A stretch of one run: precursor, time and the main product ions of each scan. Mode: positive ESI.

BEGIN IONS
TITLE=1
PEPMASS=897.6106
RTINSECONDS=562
896.6211 3
897.6110 100
END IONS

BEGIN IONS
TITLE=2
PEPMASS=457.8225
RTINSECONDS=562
133.0839 14
311.2930 100
333.1916 14
339.3238 57
352.3568 40
353.3587 20
END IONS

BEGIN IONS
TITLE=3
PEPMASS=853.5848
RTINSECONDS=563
853.5857 100
END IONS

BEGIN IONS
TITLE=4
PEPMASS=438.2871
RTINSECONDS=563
377.2170 16
438.2857 100
END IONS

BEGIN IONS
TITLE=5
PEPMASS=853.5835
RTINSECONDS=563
849.6406 1
853.5844 100
END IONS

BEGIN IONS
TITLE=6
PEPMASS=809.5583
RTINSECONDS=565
177.1101 1
809.5587 100
END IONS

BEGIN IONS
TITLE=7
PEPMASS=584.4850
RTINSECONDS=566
199.1329 68
200.1350 12
311.2937 100
312.2972 23
584.4858 24
END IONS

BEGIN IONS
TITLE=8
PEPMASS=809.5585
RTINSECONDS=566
809.5587 100
END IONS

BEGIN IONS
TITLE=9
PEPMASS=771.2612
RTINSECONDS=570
193.0492 88
194.0506 5
237.0750 5
407.0659 7
425.0868 5
537.2090 7
573.0999 7
685.2238 38
686.2292 18
687.2321 12
768.5286 6
771.2610 100
END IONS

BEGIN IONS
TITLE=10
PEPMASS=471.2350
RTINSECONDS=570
142.9385 15
353.3387 13
391.2778 9
471.2357 100
END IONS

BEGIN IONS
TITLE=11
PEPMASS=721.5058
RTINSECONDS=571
323.2576 5
721.5060 100
END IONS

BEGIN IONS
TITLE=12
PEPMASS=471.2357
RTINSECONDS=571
142.9383 13
347.2512 2
353.3421 5
354.3455 2
391.2797 4
392.2813 2
471.2360 100
END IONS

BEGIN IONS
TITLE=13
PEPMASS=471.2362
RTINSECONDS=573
142.9386 14
353.3350 3
391.2777 6
471.2350 100
END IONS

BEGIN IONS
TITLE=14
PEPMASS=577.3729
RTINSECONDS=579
144.0753 6
577.3734 100
END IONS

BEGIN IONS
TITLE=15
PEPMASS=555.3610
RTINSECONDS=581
142.9387 3
177.1131 3
439.3387 8
473.3120 5
479.3245 3
553.2706 6
555.3602 100
END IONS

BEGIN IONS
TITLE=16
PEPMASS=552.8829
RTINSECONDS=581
133.0861 100
144.0760 78
177.1094 81
188.1014 51
289.1608 51
311.2925 50
377.2131 54
378.2184 50
END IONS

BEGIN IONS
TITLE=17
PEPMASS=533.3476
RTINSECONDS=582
133.0848 7
177.1129 7
377.2153 4
457.3493 18
531.3867 4
533.3469 100
END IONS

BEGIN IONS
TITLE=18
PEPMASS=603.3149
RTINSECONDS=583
142.9396 1
483.3652 9
484.3667 2
523.3572 3
524.3552 1
603.3149 100
END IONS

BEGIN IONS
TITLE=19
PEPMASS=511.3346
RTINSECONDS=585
133.0862 6
144.0760 4
166.0920 3
177.1131 5
221.1389 4
377.2148 4
511.3341 100
END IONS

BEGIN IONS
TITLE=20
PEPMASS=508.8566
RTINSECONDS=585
133.0844 64
144.0789 100
175.0941 47
377.2213 54
END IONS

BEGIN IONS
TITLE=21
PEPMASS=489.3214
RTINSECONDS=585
133.0847 5
144.0755 4
166.0909 3
177.1103 3
377.2115 3
481.2619 4
486.3091 4
487.3621 4
489.3210 100
END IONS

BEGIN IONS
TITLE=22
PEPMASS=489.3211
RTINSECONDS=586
144.0779 3
177.1104 3
333.1866 2
481.2651 3
487.3574 3
489.3209 100
END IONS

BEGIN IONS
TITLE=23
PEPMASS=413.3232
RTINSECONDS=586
104.0705 3
364.3939 4
376.3922 3
394.4034 16
395.4045 5
413.3233 100
END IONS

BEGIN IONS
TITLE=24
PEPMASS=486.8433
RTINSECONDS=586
133.0857 100
144.0768 48
177.1114 60
333.1878 44
481.2634 32
END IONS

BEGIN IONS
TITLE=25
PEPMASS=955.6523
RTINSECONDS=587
193.0527 5
955.6552 100
END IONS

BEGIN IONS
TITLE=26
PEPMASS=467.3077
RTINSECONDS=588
133.0846 7
333.1917 4
419.2256 3
437.2381 3
467.3074 100
END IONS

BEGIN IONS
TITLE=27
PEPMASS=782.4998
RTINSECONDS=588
133.0859 5
144.0766 7
166.0896 5
177.1130 3
184.0734 34
185.0779 3
188.1004 3
210.1140 4
333.1862 4
369.2947 3
377.2114 5
779.4194 52
779.5449 18
780.4189 31
780.5504 9
782.4977 100
END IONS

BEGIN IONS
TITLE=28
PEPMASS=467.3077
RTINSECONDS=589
133.0849 4
144.0754 5
177.1097 8
333.1898 5
377.2224 7
467.3065 100
END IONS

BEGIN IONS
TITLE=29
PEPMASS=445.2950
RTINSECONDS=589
133.0873 7
442.2775 11
445.2944 100
END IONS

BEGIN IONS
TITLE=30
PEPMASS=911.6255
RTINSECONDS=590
911.5002 20
911.6268 100
END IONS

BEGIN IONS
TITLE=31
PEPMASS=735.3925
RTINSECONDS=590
133.0854 5
144.0756 5
177.1103 4
221.1357 2
289.1573 2
377.2132 3
615.4476 2
735.3929 100
END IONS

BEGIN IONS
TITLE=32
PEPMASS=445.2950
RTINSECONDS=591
445.2934 100
445.7935 58
END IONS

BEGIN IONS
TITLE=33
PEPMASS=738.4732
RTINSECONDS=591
117.0925 1
133.0861 4
144.0754 3
166.0895 4
177.1123 3
188.1016 1
221.1357 1
289.1592 2
333.1889 2
357.3343 1
377.2128 3
419.2290 1
701.3970 1
735.3936 16
735.5229 23
736.3962 11
736.5262 14
738.4726 100
END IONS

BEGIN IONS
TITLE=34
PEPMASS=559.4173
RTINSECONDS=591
556.3897 3
559.4166 100
END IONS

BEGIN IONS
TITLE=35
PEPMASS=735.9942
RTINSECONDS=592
133.0854 100
144.0758 62
166.0902 52
177.1116 94
188.1029 55
210.1174 46
221.1390 27
232.1278 35
300.2267 25
309.1894 20
333.1902 23
377.2176 31
421.2400 21
735.9879 19
END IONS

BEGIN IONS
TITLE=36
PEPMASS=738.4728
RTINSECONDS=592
144.0754 6
166.0872 3
177.1125 6
188.1006 4
210.1217 3
306.2812 2
377.2146 3
421.2447 2
735.3911 21
735.5220 81
736.3981 11
736.5237 64
738.4721 100
END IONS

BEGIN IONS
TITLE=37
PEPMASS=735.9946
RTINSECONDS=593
133.0869 77
144.0774 100
177.1106 66
188.1017 49
END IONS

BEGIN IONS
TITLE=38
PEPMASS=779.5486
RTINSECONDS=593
184.0723 3
779.5488 100
END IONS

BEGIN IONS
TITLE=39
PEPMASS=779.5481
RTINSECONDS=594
184.0733 1
779.5484 100
END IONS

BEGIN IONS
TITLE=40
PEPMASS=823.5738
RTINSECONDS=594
133.0846 1
823.5735 100
END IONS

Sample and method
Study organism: Homo sapiens
Instrument: maXis
Run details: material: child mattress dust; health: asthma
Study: Mattress Dust
